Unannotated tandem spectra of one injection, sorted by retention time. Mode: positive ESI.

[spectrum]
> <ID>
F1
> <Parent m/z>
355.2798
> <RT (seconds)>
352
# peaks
{131.069, 11};
{163.089, 8};
{295.047, 13};
{313.298, 5};
{325.197, 7};
{331.308, 19};
{332.292, 34};
{349.310, 20};
{353.089, 13};
{353.268, 10};
{355.279, 100}

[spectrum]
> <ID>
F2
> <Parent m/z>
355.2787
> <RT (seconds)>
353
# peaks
{149.061, 21};
{161.020, 16};
{163.051, 21};
{164.055, 23};
{222.054, 12};
{239.116, 27};
{288.925, 17};
{289.082, 14};
{295.213, 5};
{311.196, 16};
{313.311, 16};
{314.283, 15};
{328.325, 12};
{331.212, 26};
{331.299, 13};
{332.304, 18};
{334.215, 7};
{353.113, 13};
{353.280, 14};
{355.281, 100}

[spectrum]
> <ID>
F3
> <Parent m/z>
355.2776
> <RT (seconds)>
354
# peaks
{240.057, 13};
{303.178, 16};
{313.038, 11};
{313.062, 14};
{329.100, 8};
{331.291, 8};
{332.302, 12};
{345.229, 9};
{350.330, 10};
{355.277, 100}

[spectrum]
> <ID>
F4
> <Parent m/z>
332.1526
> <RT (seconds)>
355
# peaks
{105.034, 36};
{149.025, 20};
{149.057, 100};
{150.032, 4};
{150.058, 17};
{207.132, 13};
{232.862, 9};
{308.185, 10};
{315.115, 5};
{315.124, 9};
{316.133, 9}

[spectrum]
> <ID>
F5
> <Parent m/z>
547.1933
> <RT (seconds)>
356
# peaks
{160.993, 3};
{233.075, 25};
{234.124, 2};
{261.114, 3};
{315.024, 2};
{337.045, 6};
{337.105, 100};
{338.068, 6};
{338.107, 28};
{339.082, 2};
{339.115, 9};
{339.232, 3};
{407.062, 3};
{477.065, 2}

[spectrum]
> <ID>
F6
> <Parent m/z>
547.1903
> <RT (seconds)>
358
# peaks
{115.958, 3};
{214.155, 3};
{231.077, 2};
{233.075, 26};
{317.075, 2};
{337.099, 100};
{337.169, 2};
{337.974, 4};
{338.056, 6};
{338.117, 13};
{339.102, 3};
{364.242, 2};
{435.091, 2};
{465.326, 2};
{530.197, 3}

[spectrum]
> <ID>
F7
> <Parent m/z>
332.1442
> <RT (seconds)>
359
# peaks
{105.023, 9};
{133.091, 9};
{148.049, 7};
{149.016, 20};
{149.061, 100};
{150.059, 9};
{160.989, 8};
{178.985, 8};
{218.036, 8};
{227.194, 13};
{239.120, 4};
{265.131, 7};
{312.323, 7};
{315.114, 15};
{316.113, 7};
{330.330, 6}

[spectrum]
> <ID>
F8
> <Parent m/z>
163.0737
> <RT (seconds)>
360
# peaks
{105.037, 26};
{163.073, 100}

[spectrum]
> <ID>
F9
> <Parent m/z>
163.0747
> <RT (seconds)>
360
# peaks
{105.028, 27};
{106.848, 7};
{163.072, 100}

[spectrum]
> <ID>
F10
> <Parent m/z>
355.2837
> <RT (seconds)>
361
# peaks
{105.033, 75};
{117.058, 55};
{117.074, 100};
{179.106, 60};
{229.087, 82};
{231.140, 49};
{260.893, 44};
{261.327, 40};
{295.183, 52};
{331.225, 49};
{331.276, 41};
{331.308, 41};
{337.179, 48};
{353.275, 34}

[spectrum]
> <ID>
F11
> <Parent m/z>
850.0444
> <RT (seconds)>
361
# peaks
{175.985, 14};
{197.010, 21};
{203.067, 18};
{246.904, 15};
{247.010, 16};
{295.171, 19};
{319.937, 15};
{339.197, 18};
{342.987, 22};
{365.134, 28};
{381.147, 19};
{407.062, 15};
{441.973, 26};
{452.983, 18};
{479.032, 14};
{523.892, 16};
{589.029, 17};
{609.286, 28};
{675.995, 14};
{808.007, 100};
{808.983, 18};
{813.255, 17}

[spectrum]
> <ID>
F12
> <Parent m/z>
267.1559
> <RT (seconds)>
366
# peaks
{139.111, 58};
{179.109, 45};
{209.116, 70};
{215.032, 51};
{224.909, 100};
{258.102, 49};
{261.998, 81};
{263.038, 67};
{265.134, 49}

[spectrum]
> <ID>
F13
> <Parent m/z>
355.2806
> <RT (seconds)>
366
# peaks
{129.078, 45};
{145.107, 27};
{147.085, 35};
{149.090, 31};
{222.057, 64};
{223.074, 34};
{230.145, 36};
{231.086, 31};
{285.130, 28};
{301.186, 31};
{303.176, 73};
{313.297, 27};
{331.305, 100};
{341.289, 39};
{353.267, 74}

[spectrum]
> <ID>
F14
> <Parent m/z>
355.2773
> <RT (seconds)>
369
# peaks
{75.022, 26};
{267.052, 15};
{283.242, 23};
{295.125, 22};
{311.063, 17};
{313.253, 14};
{313.301, 19};
{331.308, 71};
{332.305, 23};
{333.077, 16};
{353.016, 7};
{353.092, 17};
{353.278, 14};
{355.278, 100}

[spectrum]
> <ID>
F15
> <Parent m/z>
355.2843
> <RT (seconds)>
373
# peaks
{95.019, 37};
{105.031, 62};
{113.069, 32};
{125.132, 46};
{147.084, 40};
{199.116, 41};
{222.153, 38};
{230.143, 32};
{270.014, 38};
{313.067, 32};
{313.268, 25};
{313.299, 77};
{314.307, 48};
{331.276, 86};
{331.305, 100};
{332.268, 36};
{332.310, 62};
{333.290, 38}

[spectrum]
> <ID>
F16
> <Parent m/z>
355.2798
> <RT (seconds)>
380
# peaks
{97.093, 58};
{119.119, 19};
{233.007, 61};
{288.917, 50};
{291.859, 41};
{311.037, 38};
{313.208, 41};
{331.255, 46};
{331.288, 100};
{331.323, 68};
{353.264, 34}

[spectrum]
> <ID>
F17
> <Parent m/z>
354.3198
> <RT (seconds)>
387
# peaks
{81.004, 47};
{121.042, 27};
{179.010, 36};
{222.060, 32};
{240.071, 50};
{246.224, 54};
{283.126, 33};
{312.205, 41};
{313.280, 36};
{314.299, 58};
{329.294, 22};
{331.226, 43};
{331.310, 100};
{332.307, 47};
{333.296, 30};
{344.923, 10};
{349.690, 16};
{352.377, 45}

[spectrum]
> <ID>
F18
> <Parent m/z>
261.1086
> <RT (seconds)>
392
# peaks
{229.071, 5};
{261.107, 100}

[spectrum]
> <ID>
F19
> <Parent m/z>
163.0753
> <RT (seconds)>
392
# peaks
{104.983, 19};
{105.035, 21};
{163.072, 100}

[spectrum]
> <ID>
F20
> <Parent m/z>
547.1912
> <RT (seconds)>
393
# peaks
{136.101, 3};
{226.004, 5};
{233.071, 21};
{235.104, 5};
{336.226, 2};
{336.956, 3};
{336.985, 4};
{337.104, 100};
{337.984, 5};
{338.021, 3};
{338.099, 28};
{339.056, 4};
{339.092, 8};
{545.241, 4}

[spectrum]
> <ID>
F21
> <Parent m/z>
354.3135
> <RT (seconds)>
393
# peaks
{139.145, 38};
{149.100, 24};
{233.082, 30};
{255.124, 69};
{269.205, 43};
{313.295, 37};
{314.290, 43};
{331.271, 70};
{331.299, 100};
{332.227, 31};
{332.318, 61};
{333.314, 30};
{350.262, 49};
{354.309, 74}

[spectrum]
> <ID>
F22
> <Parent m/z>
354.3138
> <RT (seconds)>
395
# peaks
{99.025, 36};
{117.066, 71};
{133.004, 42};
{239.064, 63};
{251.269, 61};
{294.258, 38};
{306.334, 43};
{313.278, 44};
{326.018, 17};
{331.208, 71};
{331.269, 34};
{331.306, 100};
{332.311, 40}

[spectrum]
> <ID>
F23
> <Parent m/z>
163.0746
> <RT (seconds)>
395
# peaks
{105.035, 100};
{106.033, 22};
{163.072, 85}

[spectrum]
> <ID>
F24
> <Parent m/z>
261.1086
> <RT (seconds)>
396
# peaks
{260.173, 5};
{260.204, 4};
{261.016, 2};
{261.064, 15};
{261.110, 100}

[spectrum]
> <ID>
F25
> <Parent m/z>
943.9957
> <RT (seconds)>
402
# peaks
{288.144, 16};
{309.216, 19};
{321.214, 27};
{330.854, 19};
{337.103, 21};
{338.122, 22};
{366.989, 12};
{370.978, 16};
{373.063, 11};
{387.159, 23};
{393.043, 24};
{395.058, 7};
{396.036, 14};
{426.085, 15};
{426.781, 17};
{438.021, 9};
{449.004, 19};
{462.102, 25};
{631.282, 17};
{825.465, 14};
{944.004, 100}

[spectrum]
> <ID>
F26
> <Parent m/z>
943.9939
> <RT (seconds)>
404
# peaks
{231.093, 30};
{279.172, 12};
{303.021, 13};
{318.948, 28};
{337.044, 18};
{400.866, 12};
{483.717, 12};
{611.721, 9};
{629.227, 12};
{631.048, 25};
{632.082, 6};
{784.563, 11};
{905.008, 6};
{942.140, 5};
{943.996, 100}

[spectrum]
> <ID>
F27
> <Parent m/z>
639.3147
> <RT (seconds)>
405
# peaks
{142.015, 16};
{205.056, 9};
{233.060, 9};
{243.096, 16};
{263.024, 10};
{325.189, 57};
{325.227, 16};
{326.206, 10};
{336.953, 3};
{337.110, 100};
{337.307, 4};
{337.745, 3};
{338.042, 3};
{338.102, 20};
{339.107, 15};
{340.830, 8};
{365.133, 16};
{373.191, 10};
{500.489, 4};
{636.269, 7}

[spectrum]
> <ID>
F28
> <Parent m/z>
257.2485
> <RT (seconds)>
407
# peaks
{95.088, 13};
{131.109, 17};
{136.123, 13};
{155.069, 13};
{167.054, 12};
{170.097, 10};
{199.080, 11};
{214.221, 13};
{257.246, 100}

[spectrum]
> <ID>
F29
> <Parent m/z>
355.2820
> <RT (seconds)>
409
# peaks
{121.065, 11};
{135.080, 6};
{163.076, 11};
{169.164, 9};
{233.072, 7};
{295.107, 7};
{299.192, 6};
{300.981, 7};
{313.182, 11};
{313.284, 9};
{314.919, 9};
{326.882, 9};
{331.244, 12};
{331.302, 63};
{332.289, 9};
{332.318, 11};
{333.245, 8};
{338.362, 9};
{352.337, 11};
{353.276, 12};
{353.296, 8};
{355.279, 100}

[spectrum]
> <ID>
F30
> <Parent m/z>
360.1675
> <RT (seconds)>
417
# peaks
{105.035, 34};
{124.042, 20};
{163.007, 13};
{163.073, 100};
{164.063, 11};
{164.082, 11};
{165.076, 15};
{233.065, 9};
{279.121, 8};
{279.154, 10};
{335.299, 4};
{339.226, 14};
{343.136, 11};
{344.144, 11};
{357.227, 10};
{358.284, 22}

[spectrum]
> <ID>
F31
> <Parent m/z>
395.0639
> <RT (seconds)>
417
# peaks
{95.087, 28};
{149.010, 18};
{171.119, 34};
{285.121, 15};
{333.186, 24};
{335.164, 14};
{337.051, 17};
{337.092, 100};
{338.111, 50};
{353.256, 15};
{366.311, 14};
{372.239, 20};
{377.313, 18};
{379.260, 10};
{392.872, 11}

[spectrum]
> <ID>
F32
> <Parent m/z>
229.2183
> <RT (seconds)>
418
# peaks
{97.093, 80};
{99.041, 98};
{103.076, 100};
{149.025, 96};
{149.054, 73};
{173.140, 58};
{186.984, 80};
{189.019, 98};
{189.107, 95};
{193.913, 65}

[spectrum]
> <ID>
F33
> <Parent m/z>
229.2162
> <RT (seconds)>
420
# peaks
{95.089, 52};
{97.051, 44};
{103.072, 59};
{109.103, 84};
{113.029, 66};
{115.077, 75};
{192.151, 45};
{211.089, 100};
{211.133, 22};
{212.170, 56};
{212.194, 49}

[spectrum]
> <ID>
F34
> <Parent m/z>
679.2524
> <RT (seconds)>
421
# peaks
{337.103, 46};
{338.104, 8};
{365.133, 100};
{366.142, 21};
{367.141, 2}

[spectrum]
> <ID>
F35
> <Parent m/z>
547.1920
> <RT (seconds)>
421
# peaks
{83.088, 8};
{233.078, 15};
{246.923, 4};
{270.950, 3};
{337.106, 100};
{338.058, 8};
{338.103, 21};
{339.118, 4};
{407.121, 3};
{488.275, 3};
{489.089, 3};
{545.071, 4};
{545.352, 3}

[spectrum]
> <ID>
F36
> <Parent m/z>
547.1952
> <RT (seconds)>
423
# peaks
{195.099, 4};
{233.072, 24};
{285.113, 3};
{305.212, 4};
{337.024, 7};
{337.102, 100};
{337.414, 3};
{338.030, 6};
{338.114, 14};
{351.016, 3};
{412.013, 3}

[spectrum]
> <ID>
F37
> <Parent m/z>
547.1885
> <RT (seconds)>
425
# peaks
{133.967, 3};
{231.023, 3};
{233.008, 3};
{233.075, 20};
{234.079, 3};
{235.065, 3};
{331.831, 2};
{334.255, 3};
{337.004, 4};
{337.052, 7};
{337.102, 100};
{338.039, 2};
{338.106, 29};
{365.119, 2};
{487.265, 3};
{545.392, 3}

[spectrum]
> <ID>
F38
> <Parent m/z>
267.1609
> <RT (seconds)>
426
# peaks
{121.091, 100};
{149.039, 46};
{209.081, 51};
{249.126, 17};
{264.994, 54}

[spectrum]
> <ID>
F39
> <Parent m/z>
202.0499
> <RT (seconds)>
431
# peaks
{85.102, 82};
{86.036, 25};
{104.076, 100}

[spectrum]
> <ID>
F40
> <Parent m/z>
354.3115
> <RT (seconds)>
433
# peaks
{99.068, 20};
{117.073, 17};
{124.993, 11};
{131.081, 14};
{147.079, 12};
{150.063, 10};
{169.128, 11};
{220.919, 17};
{222.066, 14};
{230.136, 11};
{233.087, 11};
{254.808, 12};
{295.281, 10};
{313.289, 18};
{315.217, 12};
{315.321, 11};
{331.219, 17};
{331.306, 100};
{332.295, 31};
{338.318, 12};
{350.222, 9};
{354.310, 84}

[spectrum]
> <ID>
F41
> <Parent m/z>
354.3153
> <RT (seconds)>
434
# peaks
{117.070, 29};
{143.091, 22};
{197.027, 18};
{231.137, 21};
{233.083, 49};
{234.192, 29};
{255.209, 18};
{263.087, 28};
{295.144, 23};
{296.284, 21};
{299.053, 26};
{307.256, 28};
{313.294, 68};
{314.290, 41};
{329.298, 42};
{331.289, 100};
{332.271, 18};
{332.319, 48};
{335.021, 22};
{335.299, 24};
{349.305, 44};
{352.191, 24}

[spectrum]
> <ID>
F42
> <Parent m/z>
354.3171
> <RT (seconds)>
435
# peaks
{95.011, 22};
{99.064, 15};
{148.090, 18};
{222.047, 9};
{233.084, 14};
{251.270, 15};
{268.278, 9};
{269.257, 7};
{313.244, 6};
{313.296, 58};
{322.174, 16};
{329.176, 11};
{331.225, 12};
{331.301, 98};
{332.307, 36};
{333.302, 22};
{337.772, 5};
{349.305, 30};
{349.907, 9};
{354.316, 100}

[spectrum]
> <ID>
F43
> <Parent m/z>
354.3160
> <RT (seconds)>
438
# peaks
{75.026, 8};
{98.046, 16};
{111.115, 14};
{147.006, 12};
{149.098, 8};
{153.097, 11};
{223.005, 13};
{249.251, 16};
{291.041, 12};
{295.283, 12};
{312.188, 12};
{313.262, 12};
{313.297, 39};
{314.270, 12};
{315.197, 11};
{331.161, 13};
{331.308, 87};
{332.297, 26};
{333.311, 7};
{349.301, 28};
{352.212, 8};
{354.316, 100}

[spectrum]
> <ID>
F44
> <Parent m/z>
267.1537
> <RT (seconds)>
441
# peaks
{249.001, 100}

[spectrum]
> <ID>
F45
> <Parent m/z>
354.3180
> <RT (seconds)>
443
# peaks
{97.093, 11};
{99.066, 8};
{113.080, 10};
{117.065, 8};
{131.087, 8};
{181.186, 9};
{234.085, 9};
{237.070, 9};
{265.157, 9};
{291.015, 8};
{294.265, 8};
{303.166, 10};
{313.288, 16};
{331.303, 100};
{332.184, 8};
{332.292, 30};
{332.312, 24};
{333.267, 9};
{333.297, 8};
{338.354, 7};
{349.299, 9};
{349.319, 8}

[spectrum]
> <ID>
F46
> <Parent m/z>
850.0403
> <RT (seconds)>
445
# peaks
{147.063, 13};
{233.176, 12};
{245.948, 17};
{267.059, 13};
{267.099, 19};
{269.909, 10};
{299.911, 16};
{319.917, 11};
{328.920, 11};
{337.109, 21};
{391.924, 15};
{393.330, 13};
{509.156, 10};
{537.955, 14};
{543.988, 19};
{567.239, 10};
{587.467, 13};
{675.945, 17};
{807.936, 17};
{808.014, 100};
{809.019, 37};
{850.031, 22}

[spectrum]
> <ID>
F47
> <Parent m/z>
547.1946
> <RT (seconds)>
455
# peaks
{124.069, 7};
{187.026, 5};
{202.075, 4};
{203.024, 6};
{232.131, 6};
{233.024, 3};
{233.078, 27};
{234.090, 5};
{235.088, 6};
{241.291, 6};
{248.195, 6};
{337.041, 14};
{337.101, 100};
{338.107, 18}

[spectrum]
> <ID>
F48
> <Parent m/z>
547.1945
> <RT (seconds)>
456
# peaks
{233.080, 35};
{234.085, 4};
{282.936, 3};
{335.998, 4};
{337.004, 6};
{337.076, 24};
{337.107, 100};
{338.066, 8};
{338.108, 32};
{339.104, 6};
{340.107, 3};
{366.134, 5};
{410.069, 3};
{510.031, 2}

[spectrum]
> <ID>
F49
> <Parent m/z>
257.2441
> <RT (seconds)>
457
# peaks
{83.086, 20};
{101.054, 10};
{121.096, 13};
{135.092, 11};
{135.116, 11};
{170.094, 13};
{172.133, 9};
{209.183, 12};
{221.193, 12};
{238.235, 13};
{257.244, 100}

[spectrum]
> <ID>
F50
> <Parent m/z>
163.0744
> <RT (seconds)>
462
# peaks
{95.052, 10};
{105.033, 8};
{106.037, 13};
{163.073, 100}

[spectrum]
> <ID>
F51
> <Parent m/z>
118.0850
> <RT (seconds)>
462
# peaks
{91.850, 22};
{118.087, 100}

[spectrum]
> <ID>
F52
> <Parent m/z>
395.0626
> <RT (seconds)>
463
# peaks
{197.072, 22};
{219.080, 27};
{252.199, 17};
{294.129, 13};
{337.061, 15};
{337.106, 100};
{338.089, 19};
{377.309, 28};
{393.221, 11}

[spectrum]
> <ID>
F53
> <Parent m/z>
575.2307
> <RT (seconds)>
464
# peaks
{95.090, 6};
{204.776, 7};
{233.081, 8};
{235.058, 7};
{248.145, 6};
{261.107, 55};
{267.277, 9};
{336.920, 6};
{337.105, 72};
{338.109, 23};
{339.093, 5};
{353.156, 10};
{365.081, 11};
{365.141, 100};
{366.074, 8};
{366.142, 41};
{391.010, 8};
{424.785, 5};
{465.891, 6};
{480.217, 5};
{489.599, 2};
{558.437, 7}

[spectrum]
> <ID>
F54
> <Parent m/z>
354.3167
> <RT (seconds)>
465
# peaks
{117.072, 14};
{118.074, 5};
{127.089, 7};
{131.081, 13};
{147.082, 11};
{163.107, 6};
{221.230, 5};
{227.165, 6};
{247.189, 6};
{281.099, 6};
{287.225, 5};
{313.283, 20};
{314.296, 7};
{315.304, 5};
{331.258, 16};
{331.306, 89};
{332.249, 16};
{332.303, 20};
{333.275, 8};
{333.307, 5};
{336.296, 6};
{354.319, 100}

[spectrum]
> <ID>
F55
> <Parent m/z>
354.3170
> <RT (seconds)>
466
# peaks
{75.024, 18};
{79.017, 11};
{93.032, 8};
{97.037, 8};
{99.056, 10};
{112.065, 9};
{147.075, 18};
{226.956, 8};
{230.125, 9};
{233.073, 8};
{245.219, 9};
{287.121, 11};
{294.075, 8};
{296.293, 8};
{313.293, 20};
{314.296, 16};
{331.296, 100};
{332.302, 39};
{333.243, 9};
{333.303, 11};
{349.301, 8};
{354.320, 81}

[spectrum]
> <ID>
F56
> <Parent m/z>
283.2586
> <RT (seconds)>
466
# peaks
{85.104, 100};
{111.116, 88};
{114.072, 65};
{137.133, 97};
{157.120, 68};
{172.172, 83};
{207.053, 62};
{243.135, 40};
{243.226, 88};
{265.139, 90};
{281.249, 63}

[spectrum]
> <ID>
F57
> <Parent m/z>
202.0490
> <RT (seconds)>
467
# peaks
{197.995, 100}

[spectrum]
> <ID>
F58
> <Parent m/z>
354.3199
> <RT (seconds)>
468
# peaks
{77.000, 6};
{85.051, 10};
{95.010, 8};
{97.104, 8};
{101.039, 6};
{115.055, 8};
{117.071, 5};
{131.090, 13};
{145.094, 7};
{175.108, 5};
{181.170, 9};
{197.223, 5};
{245.234, 8};
{313.282, 19};
{331.304, 100};
{332.300, 36};
{333.267, 11};
{333.305, 16};
{337.233, 5};
{349.316, 11};
{350.304, 6};
{354.318, 92}

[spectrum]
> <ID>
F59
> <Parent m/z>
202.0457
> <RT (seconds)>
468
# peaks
{110.012, 6};
{182.047, 20};
{202.045, 100}

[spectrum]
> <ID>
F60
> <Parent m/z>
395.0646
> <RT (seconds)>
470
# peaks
{107.089, 19};
{163.111, 11};
{171.106, 11};
{211.089, 12};
{337.106, 100};
{338.108, 27};
{353.286, 12};
{354.286, 11};
{373.165, 14};
{393.186, 4};
{393.216, 9};
{393.295, 15}

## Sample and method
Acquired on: maXis
Study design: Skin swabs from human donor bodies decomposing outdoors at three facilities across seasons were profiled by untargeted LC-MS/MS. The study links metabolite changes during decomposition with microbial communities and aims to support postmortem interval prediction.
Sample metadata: method: reverse phase C18, positive ESI, maXis II; run type: blank
Dataset: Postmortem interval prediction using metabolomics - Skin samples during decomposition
